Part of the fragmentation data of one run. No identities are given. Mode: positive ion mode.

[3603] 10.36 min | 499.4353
171.014	100
153.003	19
155.019	17
239.112	13
391.304	9
475.397	7
223.118	6
221.103	3

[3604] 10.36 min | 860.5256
283.019	100
473.498	13
260.186	11
214.273	10
131.946	10
266.008	9
61.930	7

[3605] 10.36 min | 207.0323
60.056	100
207.033	94
105.070	40
95.085	39
165.091	37
82.998	32
56.918	27
51.914	26

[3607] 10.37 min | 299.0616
285.028	100
283.049	41
299.064	29
268.996	20
91.057	12
73.047	8
265.238	7
267.016	7
227.040	6
91.992	6
81.070	5
234.049	5

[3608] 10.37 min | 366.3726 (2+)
284.294	100
366.372	80
203.052	39
204.056	39
185.042	18
186.045	16
83.085	4

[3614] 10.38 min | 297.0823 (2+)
299.061	100
283.030	19
281.050	9
266.999	4

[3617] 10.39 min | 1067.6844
550.517	100
162.076	29
324.326	24
306.314	21
568.534	19
91.997	13
483.447	10
121.131	10
286.988	9
212.045	7

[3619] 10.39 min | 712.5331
712.530	100
705.534	8
581.087	7
485.082	7
221.974	6
68.917	6

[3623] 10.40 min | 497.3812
497.379	100
352.964	18
435.660	17
355.303	16
92.940	16
82.929	15
377.366	14
117.007	13

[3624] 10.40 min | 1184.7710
264.268	100
551.557	16
282.278	10
252.268	10
274.091	6
533.544	4

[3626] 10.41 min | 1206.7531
915.655	100
753.603	8
1162.743	4
1206.741	3

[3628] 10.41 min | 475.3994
171.014	100
155.019	21
153.003	15
239.112	15
91.998	14
275.860	11
171.125	11
295.829	10
88.928	10
57.003	9
190.933	9
90.024	8

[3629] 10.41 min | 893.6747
264.268	100
282.278	13
252.268	12
551.556	11
283.018	10
533.546	4

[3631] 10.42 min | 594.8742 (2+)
264.268	100
365.104	33
314.083	19
347.094	17
656.199	16
265.272	7
638.185	7
282.279	5
612.207	4
252.266	4

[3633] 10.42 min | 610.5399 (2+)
324.309	100
91.054	75
119.085	56
59.077	54
105.070	52
79.054	47
95.085	47
81.070	43
133.102	42
93.070	41
88.111	38
58.073	34
67.054	33
73.092	28
198.622	26
99.098	23
163.513	23
228.729	23
125.457	22
118.844	21
54.409	21
60.044	20
50.932	20

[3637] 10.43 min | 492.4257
171.014	100
475.398	46
239.112	29
155.019	23
153.003	20
391.305	17
223.118	12
91.991	5
137.008	4
221.102	4
457.381	3

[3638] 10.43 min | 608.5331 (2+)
322.304	100
91.054	55
119.085	44
95.085	38
58.073	36
79.054	32
67.054	31
59.077	31
608.538	31
460.159	29
426.295	26
144.454	26
98.096	26
147.116	25
373.218	25
133.101	24
60.080	24
413.502	23
81.070	23
57.070	23
103.233	23
81.276	22
76.078	22
202.503	21
95.211	20
65.300	20
72.089	19
53.325	18

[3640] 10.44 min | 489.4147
237.131	100
270.745	97
123.041	96
94.081	88
89.053	79
57.007	75
65.953	70

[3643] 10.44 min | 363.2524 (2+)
57.070	100
149.023	98

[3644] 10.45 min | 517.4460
484.736	100
437.532	74
121.022	73
257.234	72
239.115	67
116.137	65
128.917	59

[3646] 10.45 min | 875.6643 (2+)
264.268	100
252.267	11
212.996	8
710.842	8
828.850	8
484.864	7
105.542	7
91.992	7
215.815	7
276.474	7
103.248	7
406.107	7
74.912	6
70.753	6
208.795	6
219.335	6

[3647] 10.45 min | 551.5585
264.268	100
282.278	19
455.719	5
484.449	5
252.269	5
253.223	4

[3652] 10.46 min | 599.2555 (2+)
57.070	100
313.273	96
95.085	85
71.085	72
81.070	71
85.101	58
91.054	56
67.054	40
119.085	39
109.101	39
93.070	37
69.070	31
83.085	29
105.070	27
79.054	25
133.101	23
107.085	19
117.070	16
97.101	16
145.100	13
123.116	13
137.132	11
261.316	11
77.523	10
144.236	10
94.392	10
97.065	10
62.816	9

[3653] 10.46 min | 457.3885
171.014	100
155.019	24
153.003	22
239.113	9
391.305	4
137.008	4

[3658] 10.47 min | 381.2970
381.296	100
108.940	22
375.345	17
81.031	17
85.950	16

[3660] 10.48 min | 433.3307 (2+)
71.085	100
149.023	67
85.101	64
57.070	55
98.984	46
229.001	26
104.992	17
213.006	14
214.985	12
247.012	7
186.994	5
210.948	5
330.485	4
111.583	4
452.869	4
197.012	4
60.327	4
55.517	4
94.049	4
105.791	4
200.006	4
71.824	4
99.175	4
67.525	4
69.057	3
55.468	3
57.795	3

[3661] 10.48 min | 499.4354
171.014	100
153.003	22
155.019	22
239.112	17
475.399	12
391.305	10
223.117	8
137.008	4
221.101	3

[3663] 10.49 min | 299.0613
285.028	100
283.049	42
299.061	21
268.997	21
227.041	10
91.057	9
73.047	8
267.016	7
62.982	6
281.055	6
281.137	6
228.845	6
245.233	6

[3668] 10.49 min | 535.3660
214.985	100
232.996	41
230.981	40
248.991	31
234.975	24
216.965	20
200.970	15
198.991	9
269.087	8
98.964	8

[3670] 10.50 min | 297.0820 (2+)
299.061	100
283.030	19
281.050	10
266.999	3
91.057	3

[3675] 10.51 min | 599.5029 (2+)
313.273	100
71.085	86
57.070	72
95.085	66
119.086	62
109.101	61
67.054	57
105.070	46
81.070	43
85.101	40
79.054	40
83.085	37
91.054	36
69.070	36
428.806	35
276.075	27
423.379	26
585.472	26
216.438	25
295.310	24
149.132	23
52.586	21
70.450	21
128.829	21
53.843	21
54.927	20

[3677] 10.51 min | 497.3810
497.379	100
91.997	20
174.135	19
215.489	16
118.789	15
84.487	13

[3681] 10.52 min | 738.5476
738.548	100
184.074	6
470.991	4
370.145	3
109.101	3
295.244	3

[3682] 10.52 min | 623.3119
57.070	100
322.014	95
71.086	92
85.101	76
95.085	68
342.917	55
517.770	55
97.101	54
72.878	49
389.251	49
69.070	47
81.069	46
73.075	40

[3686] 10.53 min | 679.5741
679.573	100
91.998	3
184.074	2
272.844	1
334.409	1
631.972	1
278.051	1
265.816	1
53.965	1

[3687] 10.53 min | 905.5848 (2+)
628.529	100
342.299	92
95.085	33
81.070	29
119.085	28
91.054	26
97.101	21
121.101	19
286.990	18
67.054	18
69.070	18
83.085	17
93.069	16
203.179	15
105.069	14
109.101	14
600.472	14
133.101	13
457.744	11
126.331	11
314.308	10
375.264	10
443.945	10
121.896	9

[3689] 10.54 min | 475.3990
171.013	100
155.019	26
363.171	24
307.110	23
251.047	19
239.113	17
153.004	12
391.299	10
426.139	9
357.146	9
183.823	9
288.899	9

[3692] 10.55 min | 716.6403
60.056	100
536.503	41
310.309	20
292.301	14
244.226	8
59.060	8
536.580	5
81.070	4
184.074	3

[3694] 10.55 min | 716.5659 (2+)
60.056	100
536.503	40
310.309	16
292.299	10
59.060	6
244.227	5
184.073	4
81.070	3

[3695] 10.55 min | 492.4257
171.014	100
475.398	50
153.003	27
239.112	24
391.305	19
155.019	18
223.117	10
221.102	4

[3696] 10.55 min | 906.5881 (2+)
629.530	100
342.299	51
286.990	38
95.085	38
81.069	37
442.946	33
492.000	32
91.054	32
229.711	30
77.659	29
222.275	28
229.657	28
385.032	27
135.188	26
126.793	25
93.392	24

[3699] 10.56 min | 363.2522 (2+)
149.023	100
57.070	93

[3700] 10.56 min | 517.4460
171.014	100
363.172	80
392.282	65
355.114	63
452.881	62
193.220	62
344.226	59
309.968	58
351.000	57

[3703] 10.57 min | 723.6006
723.598	100
184.072	25
711.012	7
335.085	7
281.264	6
240.255	6
180.820	5
56.948	4

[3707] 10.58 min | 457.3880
171.014	100
155.018	22
153.003	21
239.112	11
223.118	4
391.303	4
137.008	3

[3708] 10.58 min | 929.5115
286.990	100
929.510	16
304.998	12
695.943	11
594.037	9
484.687	8
693.418	8
698.011	8
336.415	7

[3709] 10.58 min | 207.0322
207.032	100
60.056	88
147.116	46
109.101	44
128.009	39
165.121	37
192.979	37
97.044	32

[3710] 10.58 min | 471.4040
185.030	100
169.034	90
153.040	52
167.019	48
237.133	42
405.321	25
151.024	16
171.013	7
253.128	7
135.029	7
153.003	5
219.123	4
387.309	4
155.019	3
393.879	3
329.187	3
227.976	3
144.131	3

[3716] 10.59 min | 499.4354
171.014	100
153.003	21
155.019	19
239.112	18
391.304	9
475.400	8
223.118	7
137.008	3

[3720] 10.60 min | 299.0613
285.027	100
283.048	71
299.061	18
268.998	17
73.047	15
91.057	13
267.018	8
173.965	7
62.982	7
281.050	7
272.232	6
266.852	6
93.105	6
51.067	5

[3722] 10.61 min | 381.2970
381.295	100
280.097	25
91.998	19
57.070	18

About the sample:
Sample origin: Homo sapiens
Acquired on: Thermo Q Exactive Orbitrap
Material: lung cancer cells
Genotype: wild type
Strain: A549
Time: 24 hours
Method: reversed phase C18, positive mode
Run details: treatment: 10pc FBS and [U-13C6] glucose
Dataset: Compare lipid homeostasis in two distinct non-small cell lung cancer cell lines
